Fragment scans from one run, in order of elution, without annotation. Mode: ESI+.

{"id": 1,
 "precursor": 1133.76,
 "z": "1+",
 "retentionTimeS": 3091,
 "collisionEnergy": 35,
 "ms2": [[1101.51, 100.0], [1102.62, 43.8]]}

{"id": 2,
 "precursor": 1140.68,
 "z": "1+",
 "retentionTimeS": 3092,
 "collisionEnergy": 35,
 "ms2": [[1010.60, 4.1], [1081.68, 100.0], [1082.68, 61.4], [1083.70, 21.8], [1084.57, 4.6], [1121.62, 34.4], [1122.63, 20.3], [1123.69, 9.2]]}

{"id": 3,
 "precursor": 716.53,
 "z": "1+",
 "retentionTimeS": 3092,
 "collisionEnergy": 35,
 "ms2": [[573.49, 16.7], [575.48, 100.0], [576.61, 32.0]]}

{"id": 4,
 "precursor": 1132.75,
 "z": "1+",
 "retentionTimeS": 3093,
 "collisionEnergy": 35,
 "ms2": [[1043.45, 4.3], [1101.50, 100.0]]}

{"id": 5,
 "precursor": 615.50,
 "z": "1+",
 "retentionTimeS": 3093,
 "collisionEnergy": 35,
 "ms2": [[255.38, 5.5], [259.37, 4.8], [261.40, 4.7], [333.48, 6.7], [337.40, 9.2], [339.50, 8.1], [371.42, 4.8], [449.42, 4.6], [489.48, 8.2], [491.36, 7.0], [503.39, 5.1], [505.63, 10.9], [506.63, 6.5], [517.46, 9.4], [523.53, 18.9], [524.52, 10.0], [531.60, 9.9], [541.39, 21.8], [542.43, 7.0], [559.62, 8.2], [597.52, 100.0], [598.58, 36.4]]}

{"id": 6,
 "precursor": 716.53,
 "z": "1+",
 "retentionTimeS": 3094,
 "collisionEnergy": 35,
 "ms2": [[573.46, 15.6], [575.47, 100.0], [576.50, 30.1]]}

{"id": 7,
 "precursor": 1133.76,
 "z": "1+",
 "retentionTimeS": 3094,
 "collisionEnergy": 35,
 "ms2": [[1101.49, 100.0], [1102.51, 58.4]]}

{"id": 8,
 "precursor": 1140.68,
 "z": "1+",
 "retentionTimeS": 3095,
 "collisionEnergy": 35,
 "ms2": [[1010.60, 4.5], [1081.70, 100.0], [1082.67, 62.3], [1083.66, 23.9], [1084.78, 8.3], [1121.73, 37.1], [1122.72, 22.8], [1123.71, 11.6]]}

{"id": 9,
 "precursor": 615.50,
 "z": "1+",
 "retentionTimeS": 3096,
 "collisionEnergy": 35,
 "ms2": [[227.36, 6.1], [261.33, 7.5], [283.20, 6.1], [337.38, 11.1], [339.46, 7.3], [375.49, 5.7], [393.20, 5.9], [449.29, 6.9], [489.44, 9.9], [491.44, 8.9], [503.54, 9.9], [505.39, 11.4], [517.45, 15.2], [523.50, 33.8], [524.66, 11.3], [531.45, 12.1], [541.51, 17.6], [542.50, 9.5], [545.50, 11.4], [559.59, 5.7], [597.53, 100.0], [598.66, 40.5]]}

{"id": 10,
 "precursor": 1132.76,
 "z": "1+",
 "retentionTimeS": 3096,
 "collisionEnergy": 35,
 "ms2": [[1101.50, 100.0], [1102.54, 4.3]]}

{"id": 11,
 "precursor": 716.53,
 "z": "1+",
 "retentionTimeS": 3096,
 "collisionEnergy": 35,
 "ms2": [[573.54, 14.4], [575.51, 100.0], [576.62, 33.0]]}

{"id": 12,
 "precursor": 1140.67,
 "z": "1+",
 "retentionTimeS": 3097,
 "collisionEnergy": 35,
 "ms2": [[1010.59, 5.5], [1081.66, 100.0], [1082.70, 63.9], [1083.68, 27.5], [1084.71, 6.5], [1121.67, 42.2], [1122.66, 32.1], [1123.77, 7.5]]}

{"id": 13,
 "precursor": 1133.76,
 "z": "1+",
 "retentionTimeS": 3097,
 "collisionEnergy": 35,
 "ms2": [[1101.45, 100.0], [1102.62, 54.9]]}

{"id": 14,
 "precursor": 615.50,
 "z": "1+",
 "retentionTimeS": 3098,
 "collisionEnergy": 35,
 "ms2": [[261.29, 4.9], [335.32, 7.9], [337.33, 14.5], [339.31, 4.6], [385.53, 4.7], [417.45, 4.4], [461.39, 6.9], [489.49, 6.4], [491.53, 6.6], [503.63, 7.2], [505.50, 9.9], [506.49, 5.4], [517.53, 8.9], [523.47, 23.6], [524.58, 5.9], [531.44, 8.3], [541.58, 13.7], [542.59, 7.5], [545.47, 4.4], [579.52, 5.3], [597.45, 100.0], [598.54, 33.2]]}

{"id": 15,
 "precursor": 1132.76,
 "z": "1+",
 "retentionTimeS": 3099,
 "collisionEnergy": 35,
 "ms2": [[1043.42, 6.2], [1101.51, 100.0]]}

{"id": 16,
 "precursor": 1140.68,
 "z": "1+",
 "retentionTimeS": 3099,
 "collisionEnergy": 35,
 "ms2": [[1010.54, 4.7], [1053.53, 5.5], [1081.65, 100.0], [1082.64, 56.0], [1083.64, 21.2], [1084.73, 5.1], [1121.63, 40.9], [1122.68, 21.0], [1123.75, 7.1]]}

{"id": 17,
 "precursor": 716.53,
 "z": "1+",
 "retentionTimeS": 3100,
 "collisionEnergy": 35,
 "ms2": [[573.48, 16.6], [575.49, 100.0], [576.49, 35.1]]}

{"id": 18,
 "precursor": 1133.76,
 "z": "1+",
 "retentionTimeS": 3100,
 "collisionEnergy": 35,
 "ms2": [[1101.51, 100.0], [1102.51, 53.0]]}

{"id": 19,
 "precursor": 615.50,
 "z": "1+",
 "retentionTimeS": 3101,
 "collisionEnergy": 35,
 "ms2": [[261.20, 5.4], [335.38, 11.8], [337.26, 9.8], [339.40, 5.0], [343.33, 6.2], [417.45, 5.6], [489.50, 6.7], [491.44, 8.5], [503.60, 9.1], [505.47, 11.4], [517.44, 8.3], [518.67, 5.0], [523.41, 26.1], [524.44, 7.9], [531.48, 7.8], [541.50, 19.2], [542.52, 6.5], [545.48, 7.2], [559.55, 7.2], [579.51, 6.9], [597.50, 100.0], [598.52, 25.5]]}

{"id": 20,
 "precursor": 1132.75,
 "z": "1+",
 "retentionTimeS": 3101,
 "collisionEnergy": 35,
 "ms2": [[1043.38, 4.0], [1101.48, 100.0]]}

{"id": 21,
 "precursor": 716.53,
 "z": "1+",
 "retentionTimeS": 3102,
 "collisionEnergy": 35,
 "ms2": [[573.44, 14.5], [575.50, 100.0], [576.61, 30.2]]}

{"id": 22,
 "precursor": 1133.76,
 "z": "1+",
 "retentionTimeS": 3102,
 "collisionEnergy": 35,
 "ms2": [[1101.49, 100.0], [1102.50, 49.8]]}

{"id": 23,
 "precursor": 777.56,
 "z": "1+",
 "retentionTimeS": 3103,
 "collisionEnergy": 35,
 "ms2": [[361.54, 6.5], [430.15, 5.3], [461.35, 5.1], [479.35, 5.5], [518.89, 6.3], [573.64, 10.2], [597.69, 11.3], [599.26, 4.9], [615.49, 100.0], [616.48, 21.0], [620.60, 5.7], [631.77, 7.2], [663.22, 5.4], [667.76, 10.7], [681.63, 10.1], [699.42, 19.8], [705.62, 15.0], [723.49, 30.3], [724.47, 6.8], [741.46, 49.5], [759.43, 66.7], [760.65, 16.5]]}

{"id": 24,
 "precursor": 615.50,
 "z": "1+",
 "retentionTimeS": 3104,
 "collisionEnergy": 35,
 "ms2": [[261.30, 5.8], [317.45, 6.1], [335.49, 6.3], [337.43, 10.4], [339.30, 5.6], [403.42, 5.6], [447.25, 6.0], [449.43, 7.9], [477.53, 6.6], [489.44, 6.8], [503.43, 8.7], [505.47, 13.6], [517.52, 6.8], [523.53, 25.2], [524.42, 9.9], [531.35, 11.6], [541.63, 21.9], [542.58, 7.1], [545.49, 8.4], [559.55, 8.6], [597.48, 100.0], [598.55, 34.8]]}

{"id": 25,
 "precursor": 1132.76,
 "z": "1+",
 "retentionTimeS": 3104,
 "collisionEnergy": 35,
 "ms2": [[1101.47, 100.0]]}

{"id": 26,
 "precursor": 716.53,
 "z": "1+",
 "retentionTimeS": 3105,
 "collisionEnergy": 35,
 "ms2": [[573.50, 17.5], [574.85, 13.5], [575.56, 100.0], [576.49, 36.1]]}

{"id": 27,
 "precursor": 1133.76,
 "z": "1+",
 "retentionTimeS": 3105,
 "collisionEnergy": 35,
 "ms2": [[1101.50, 100.0], [1102.52, 38.3]]}

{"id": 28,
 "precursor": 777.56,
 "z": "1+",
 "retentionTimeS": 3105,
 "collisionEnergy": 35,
 "ms2": [[377.42, 8.2], [405.30, 24.9], [423.23, 9.3], [518.52, 10.3], [609.86, 7.5], [615.57, 55.2], [616.58, 8.4], [618.31, 6.4], [625.70, 6.2], [657.36, 12.6], [664.97, 6.2], [666.55, 6.2], [674.15, 8.8], [693.54, 7.2], [699.46, 13.4], [705.69, 12.8], [723.46, 34.8], [724.40, 17.1], [741.47, 31.3], [742.30, 6.4], [759.26, 100.0], [760.45, 18.7]]}

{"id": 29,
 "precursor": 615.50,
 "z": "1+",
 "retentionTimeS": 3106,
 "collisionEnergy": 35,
 "ms2": [[261.33, 5.1], [317.42, 8.5], [333.25, 5.8], [335.35, 9.3], [337.41, 11.8], [339.39, 7.6], [475.35, 5.1], [485.44, 4.7], [489.46, 10.0], [503.50, 7.3], [505.51, 10.9], [517.49, 7.9], [523.54, 26.6], [524.57, 8.8], [531.40, 12.8], [541.46, 15.6], [542.54, 5.5], [545.46, 5.1], [546.56, 6.4], [559.62, 9.5], [597.49, 100.0], [598.57, 23.7]]}

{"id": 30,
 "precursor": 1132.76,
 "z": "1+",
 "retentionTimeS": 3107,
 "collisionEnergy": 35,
 "ms2": [[1101.50, 100.0]]}

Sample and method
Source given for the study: Glycine max
MS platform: LTQ-FT (Thermo Fisher Scientific)
Run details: tissue: green seed; cultivar: Koitozairai; organism: Glycine max
Dataset: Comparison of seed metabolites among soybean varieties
